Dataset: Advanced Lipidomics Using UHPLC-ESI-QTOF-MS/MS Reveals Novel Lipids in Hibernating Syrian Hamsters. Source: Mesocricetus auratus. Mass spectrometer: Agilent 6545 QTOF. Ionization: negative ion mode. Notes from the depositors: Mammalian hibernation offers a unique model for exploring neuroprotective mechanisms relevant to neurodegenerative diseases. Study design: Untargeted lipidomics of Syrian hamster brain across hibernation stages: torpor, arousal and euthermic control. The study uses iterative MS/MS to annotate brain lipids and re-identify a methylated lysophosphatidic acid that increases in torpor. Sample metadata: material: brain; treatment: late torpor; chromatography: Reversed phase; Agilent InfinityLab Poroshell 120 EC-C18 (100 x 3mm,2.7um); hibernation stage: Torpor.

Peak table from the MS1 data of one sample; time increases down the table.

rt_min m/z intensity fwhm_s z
9.35 580.395 3.1e3 49 1
9.35 843.589 1.9e3 15 -
9.35 846.791 1.3e3 9 1
9.35 854.727 1.1e3 12 1
9.36 746.569 1.2e3 8 -
9.36 646.551 1.1e3 10 -
9.37 609.526 1.8e3 8 1
9.37 590.512 1.1e3 11 -
9.38 903.595 2.1e3 18 -
9.38 916.569 1.4e3 17 -
9.38 1660.170 3.2e3 11 1
9.38 925.591 1.1e3 19 -
9.39 579.393 6.8e3 53 -
9.39 794.548 3.1e3 16 -
9.39 690.507 2.1e3 8 1
9.39 744.553 1.8e3 16 1
9.40 621.473 5.6e3 19 -
9.42 657.509 1.2e3 9 -
9.43 766.538 4.0e3 8 1
9.44 755.483 2.9e3 19 1
9.44 876.549 1.7e3 19 -
9.45 858.548 1.5e3 18 -
9.47 941.471 1.2e3 9 1
9.48 1064.599 6.5e3 20 1
9.48 922.575 1.9e3 21 1
9.48 837.486 1.2e3 22 -
9.49 814.559 2.5e3 46 -
9.50 399.269 2.2e3 242 -
9.50 1146.602 2.2e3 21 1
9.50 620.525 2.0e3 10 1
9.50 1004.578 1.1e3 21 1
9.51 859.468 2.3e3 21 1
9.56 278.186 9.5e2 15 -
9.58 421.297 1.1e3 59 -
9.58 285.181 2.2e3 243 -
9.59 955.547 3.4e3 9 1
9.59 1042.607 1.0e3 9 1
9.60 898.536 1.7e3 10 1
9.60 451.328 1.2e3 68 -
9.61 622.478 1.2e3 5 -
9.62 744.599 5.7e3 9 1
9.62 954.545 5.1e3 10 -
9.62 960.605 3.6e3 9 1
9.62 807.594 2.7e3 8 1
9.62 1036.547 2.4e3 9 1
9.62 810.605 1.3e3 8 1
9.62 1118.550 1.2e3 10 -
9.63 780.575 2.3e3 8 1
9.63 408.283 1.5e3 57 -
9.63 858.590 1.1e3 8 1
9.63 804.619 2.0e3 8 1
9.63 830.614 1.8e3 7 1
9.64 439.378 1.0e3 28 1
9.65 926.599 4.0e3 34 -
9.65 291.199 3.5e3 23 1
9.65 305.214 3.4e3 21 1
9.65 711.532 1.9e3 10 1
9.65 319.230 1.5e3 19 -
9.65 875.526 1.2e3 9 -
9.66 986.620 6.4e3 10 1
9.66 1008.608 2.2e3 15 -
9.66 1068.622 1.6e3 10 1
9.66 1090.608 1.5e3 14 1
9.67 523.452 1.1e3 8 1
9.68 927.610 2.2e3 17 -
9.68 747.562 1.0e3 7 -
9.68 687.532 1.1e3 10 -
9.69 152.992 5.0e3 104 -
9.69 846.612 2.2e3 15 -
9.70 799.529 3.7e3 11 1
9.70 765.542 2.9e3 8 1
9.70 824.522 1.1e3 9 1
9.71 598.541 6.6e3 9 1
9.71 880.528 3.5e3 11 1
9.71 1009.611 1.6e3 11 -
9.71 962.532 1.5e3 12 -
9.72 606.481 4.1e3 9 1
9.72 689.512 2.4e3 9 1
9.73 798.526 8.0e3 11 -
9.74 1044.535 1.1e3 11 -
9.77 951.612 1.1e3 12 1
9.78 225.160 3.9e3 241 -
9.78 1032.611 1.1e3 8 -
9.78 868.606 7.5e3 10 1
9.79 950.609 2.0e3 10 -
9.79 172.997 1.1e3 25 -
9.81 876.622 1.4e3 11 1
9.83 111.004 2.2e3 99 -
9.83 228.938 1.0e3 16 -
9.87 756.598 3.5e3 10 1
9.87 816.619 1.3e3 10 -
9.88 595.541 3.3e3 24 -
9.88 149.978 2.0e3 93 -
9.88 792.574 1.7e3 14 -
9.88 519.284 1.0e3 62 -
9.88 770.613 1.0e3 21 -
9.91 596.544 1.5e3 22 -
9.91 874.633 1.0e3 10 -
9.92 806.590 2.3e3 11 -
9.92 517.297 1.2e3 17 1
9.93 468.281 2.6e3 3 -
9.93 955.633 1.1e3 9 1
9.93 873.630 1.9e3 10 -
9.96 793.634 1.2e3 9 -
9.98 824.549 5.2e3 13 1
9.98 988.547 1.2e3 12 1
9.99 823.560 6.4e3 9 -
9.99 773.577 1.3e3 12 1
9.99 879.533 1.1e3 13 -
10.00 906.544 2.5e3 12 1
10.02 797.530 2.5e3 10 -
10.06 550.519 1.8e3 9 -
10.07 586.496 1.9e3 11 -
10.07 932.549 1.1e3 11 -
10.08 849.547 6.9e3 10 1
10.08 613.515 5.7e3 10 1
10.08 664.513 2.2e3 9 1
10.08 874.536 1.5e3 12 -
10.08 944.610 1.2e3 10 1
10.08 551.522 1.2e3 6 -
10.08 930.544 5.8e3 10 -
10.08 1094.550 1.4e3 11 -
10.09 468.281 3.9e3 13 -
10.09 1012.547 2.5e3 11 1
10.09 756.554 1.5e3 10 1
10.09 636.536 1.5e3 10 -
10.09 587.499 1.1e3 8 -
10.10 851.528 1.2e3 10 1
10.10 893.630 9.8e2 9 -
10.11 931.548 2.8e3 12 -
10.12 768.545 7.4e3 11 1
10.12 1052.629 2.6e3 11 1
10.12 972.631 1.8e3 11 -
10.12 666.296 1.1e3 12 -
10.12 1134.631 9.5e2 12 1
10.13 904.618 3.7e3 11 1
10.13 996.618 1.0e3 14 1
10.13 1074.610 1.1e3 12 1
10.14 971.629 4.9e3 11 -
10.14 741.543 4.6e3 11 -
10.14 794.612 1.6e3 8 -
10.14 102.931 9.7e2 18 -
10.15 849.570 6.1e3 8 1
10.15 815.622 2.4e3 9 -
10.16 842.596 2.6e3 8 1
10.16 813.623 1.5e3 8 -
10.17 791.600 8.0e3 9 1
10.17 764.580 4.6e3 10 1
10.17 795.616 1.1e3 7 -
10.18 728.604 4.3e3 11 1
10.18 870.626 1.7e3 11 1
10.19 814.619 5.7e3 9 -
10.21 782.570 1.7e3 12 1
10.22 803.628 2.1e3 9 -
10.23 580.530 1.6e3 9 1
10.23 640.551 1.0e3 12 1
10.25 804.630 1.2e3 10 -
10.26 110.007 1.2e3 3 -
10.27 624.556 3.4e3 15 -
10.27 643.525 1.5e3 9 -
10.28 770.569 1.3e3 18 1
10.28 824.616 1.2e3 17 -
10.30 151.995 2.6e3 99 -
10.31 695.546 1.6e3 40 -
10.32 625.560 1.2e3 18 -
10.33 1006.009 1.3e3 60 -
10.35 147.004 2.0e3 63 -
10.35 593.019 2.0e3 61 -
10.36 806.591 3.3e3 11 1
10.36 776.580 2.1e3 13 1
10.37 511.016 2.4e3 74 -
10.37 156.942 1.3e3 62 -
10.39 782.613 1.5e3 10 1
10.39 146.967 1.5e3 41 -
10.42 119.923 2.2e3 91 -
10.42 167.975 1.3e3 53 -
10.43 797.589 1.2e3 13 1
10.44 410.407 1.2e3 27 -
10.46 468.281 2.6e3 12 -
10.46 796.585 2.3e3 11 -
10.46 865.580 1.4e3 11 -
10.46 172.830 1.3e3 23 -
10.48 962.621 3.7e3 10 1
10.48 792.550 2.7e3 10 1
10.48 469.026 2.4e3 102 -
10.48 170.832 1.6e3 40 -
10.48 815.566 1.3e3 11 1
10.48 1044.624 1.1e3 10 1
10.48 168.835 1.0e3 27 -
10.49 843.543 1.4e3 5 -
10.51 409.404 3.3e3 33 -
10.51 765.528 2.0e3 10 -
10.53 988.635 1.7e3 10 1
10.54 800.624 2.0e3 11 1
10.54 731.549 1.2e3 11 -
10.56 909.639 1.3e3 10 -
10.61 347.010 3.0e3 98 -
10.61 102.974 1.1e3 77 -
10.62 551.012 9.9e2 49 -
10.63 636.556 4.4e3 10 1
10.63 802.595 1.1e3 13 -
10.63 639.531 1.5e3 12 1
10.64 914.612 1.7e3 14 -
10.64 834.613 1.0e3 16 1
10.68 915.615 9.4e2 15 -
10.68 832.606 5.8e3 14 1
10.68 182.970 1.2e3 47 -
10.68 675.021 1.1e3 60 -
10.69 750.544 3.2e3 11 1
10.69 429.013 1.5e3 75 -
10.71 778.595 3.3e3 12 -
10.71 674.512 2.0e3 10 1
10.71 755.563 1.0e3 17 1
10.71 158.938 9.7e2 73 -
10.73 891.596 2.0e3 14 -
10.73 143.991 1.8e3 43 -
10.73 860.599 9.4e2 12 1
10.73 228.938 1.4e3 29 -
10.73 116.972 1.2e3 42 -
10.73 439.320 9.8e2 26 -
10.74 168.971 4.5e3 80 -
10.75 345.014 9.5e2 61 -
10.76 779.599 1.6e3 11 1
10.80 776.550 2.6e3 12 -
10.81 818.565 3.0e3 15 -
10.82 1020.552 9.8e2 11 -
10.83 856.546 3.6e3 11 -
10.83 791.544 2.3e3 15 -
10.83 101.966 1.9e3 85 -
10.83 499.451 1.5e3 9 -
10.83 819.567 1.5e3 17 -
10.83 869.560 1.2e3 14 -
10.83 427.017 1.1e3 46 -
10.84 938.549 1.6e3 11 1
10.86 918.633 3.1e3 11 1
10.87 857.549 1.9e3 11 1
10.87 352.998 1.0e3 62 -
10.88 974.621 1.3e3 11 1
10.89 338.244 2.8e3 241 -
10.90 715.973 2.0e3 105 -
10.92 942.005 9.9e2 99 -
10.93 176.948 1.0e3 71 -
10.98 102.965 1.4e3 11 -
11.02 805.615 5.9e3 15 1
11.02 116.928 2.4e3 107 -
11.02 968.617 1.7e3 13 -
11.02 730.538 1.4e3 9 1
11.03 906.634 1.9e3 20 1
11.03 941.003 5.2e3 114 -
11.03 699.519 2.1e3 14 -
11.03 887.617 1.9e3 17 -
11.05 972.641 3.7e3 8 1
11.05 1054.643 1.2e3 8 1
11.05 1028.540 1.1e3 11 -
11.07 782.531 6.5e3 10 1
11.07 864.534 3.5e3 10 1
11.08 185.081 1.0e3 38 -
11.09 841.603 2.3e3 11 -
11.10 946.537 1.7e3 10 -
11.10 183.005 1.1e3 28 -
11.12 842.606 1.1e3 7 -
11.12 844.580 9.9e2 10 -
11.13 886.614 6.0e3 13 -
11.13 1140.614 1.6e3 8 -
11.14 519.279 1.6e3 16 -
11.14 915.648 1.0e3 8 -
11.15 996.010 5.5e3 123 1
11.15 850.542 3.0e3 7 1
11.15 854.577 2.0e3 7 1
11.15 888.623 1.7e3 9 -
11.15 1054.884 1.5e3 8 -
11.15 1063.824 1.4e3 6 -
11.15 1222.617 1.1e3 8 1
11.16 994.641 7.3e3 8 1
11.16 934.620 4.5e3 8 1
11.16 871.648 3.1e3 7 1
11.16 1098.625 2.1e3 7 1
11.16 815.619 2.1e3 7 -
11.16 121.029 1.3e3 36 -
11.16 242.176 9.7e2 12 -
11.17 902.566 7.7e3 7 1
11.17 898.676 5.5e3 6 1
11.17 1016.623 5.3e3 7 1
11.17 1082.790 1.6e3 7 1
11.17 482.298 1.5e3 18 -
11.17 1110.820 1.4e3 6 1
11.17 213.185 1.2e3 35 -
11.17 812.572 1.1e3 8 1
11.17 1141.618 9.7e2 8 -
11.17 792.554 6.9e3 8 1
11.17 852.539 3.0e3 8 1
11.17 1048.805 2.4e3 7 1
11.17 1096.805 2.0e3 7 1
11.17 874.558 1.9e3 7 1
11.17 1055.888 1.0e3 7 -
11.18 870.645 6.7e3 6 -
11.18 1062.821 2.2e3 7 -
11.18 1076.835 1.6e3 6 1
11.18 582.369 1.6e3 22 -
11.18 869.648 1.4e3 7 -
11.18 1058.610 1.3e3 8 -
11.18 278.186 1.1e3 13 -
11.19 1076.640 1.1e3 11 -
11.20 916.558 1.2e3 9 1
11.20 1498.164 1.1e3 5 1
11.21 217.002 2.2e3 116 -
11.21 1102.852 1.2e3 3 -
11.22 956.612 6.5e3 4 1
11.22 842.632 4.7e3 5 1
11.22 881.648 4.6e3 4 -
11.22 896.661 3.8e3 4 1
11.22 876.558 1.6e3 6 1
11.22 1074.821 1.5e3 4 1
11.22 841.633 1.1e3 4 -
11.22 689.557 9.9e2 8 -
11.22 132.922 9.5e2 25 -
11.22 928.583 3.9e3 4 1
11.22 924.692 3.2e3 4 1
11.22 878.555 2.0e3 4 1
11.22 776.559 1.9e3 6 -
11.22 542.493 1.2e3 6 -
11.22 1122.819 1.1e3 4 1
11.22 838.588 1.1e3 3 -
11.23 1042.638 3.4e3 7 1
11.23 960.635 2.9e3 7 1
11.23 822.627 1.8e3 5 1
11.23 299.258 1.2e3 14 -
11.23 1124.640 1.2e3 8 -
11.23 1108.805 1.1e3 3 1
11.23 1524.180 1.0e3 4 1
11.23 675.541 9.6e2 12 -
11.23 880.594 9.4e2 7 -
11.25 890.549 4.5e3 11 1
11.25 1020.656 4.2e3 7 1
11.26 702.543 3.3e3 9 1
11.26 685.573 1.7e3 10 1
11.26 880.635 1.2e3 7 -
11.27 856.742 4.7e3 9 1
11.27 890.726 4.3e3 7 -
11.27 904.742 2.8e3 8 -
11.27 1054.555 1.3e3 9 1
11.27 862.694 1.2e3 6 -
11.27 884.773 1.2e3 8 1
11.27 127.054 7.9e3 24 -
11.27 697.489 5.8e3 7 -
11.27 914.549 3.4e3 6 1
11.27 972.552 2.2e3 8 1
11.27 996.552 1.5e3 6 1
11.28 842.726 4.9e3 9 1
11.28 158.975 4.7e3 8 -
11.28 870.758 3.1e3 9 1
11.29 832.547 7.7e3 6 1
11.29 664.566 6.4e3 8 1
11.29 876.711 3.6e3 8 1
11.29 891.730 2.8e3 8 1
11.29 663.569 1.6e3 9 -
11.29 684.522 1.6e3 8 1
11.29 648.498 1.6e3 7 -
11.29 593.531 1.1e3 9 -
11.29 668.545 1.1e3 10 -
11.29 661.524 1.0e3 13 -
11.29 609.545 9.8e2 7 -
11.30 644.461 7.6e3 6 1
11.30 1130.078 4.9e3 5 1
11.30 130.943 3.6e3 7 -
11.30 584.541 3.5e3 7 1
11.30 640.552 2.0e3 7 -
11.30 905.746 1.9e3 7 1
11.30 698.491 1.6e3 9 -
11.30 607.541 1.3e3 6 -
11.30 908.646 1.3e3 8 1
11.30 1292.086 1.0e3 5 1
11.31 610.540 7.7e3 7 1
11.31 654.566 3.8e3 7 1
11.31 666.512 1.9e3 7 -
11.31 846.790 1.6e3 7 1
11.31 525.467 1.4e3 7 1
11.31 664.516 1.4e3 7 -
11.31 644.505 1.2e3 6 1
11.31 830.689 9.5e2 6 -
11.32 648.567 7.4e3 6 -
11.32 646.503 3.4e3 6 1
11.32 656.548 1.4e3 7 -
11.32 621.333 1.3e3 5 -
11.32 608.557 1.1e3 7 -
11.32 742.539 9.7e2 8 1
11.32 387.025 3.3e3 84 -
11.32 592.528 2.8e3 8 -
11.32 638.536 1.5e3 9 1
11.32 638.570 1.2e3 7 -
11.32 692.597 1.2e3 8 -
11.33 696.576 2.5e3 8 1
11.34 802.639 1.4e3 6 1
11.34 921.628 1.1e3 5 -
11.35 981.649 7.6e3 5 1
11.35 1145.654 1.6e3 4 1
11.35 180.974 1.5e3 38 -
11.36 1063.651 2.9e3 5 1
11.36 126.058 1.8e3 24 -
11.37 171.065 2.0e3 21 -
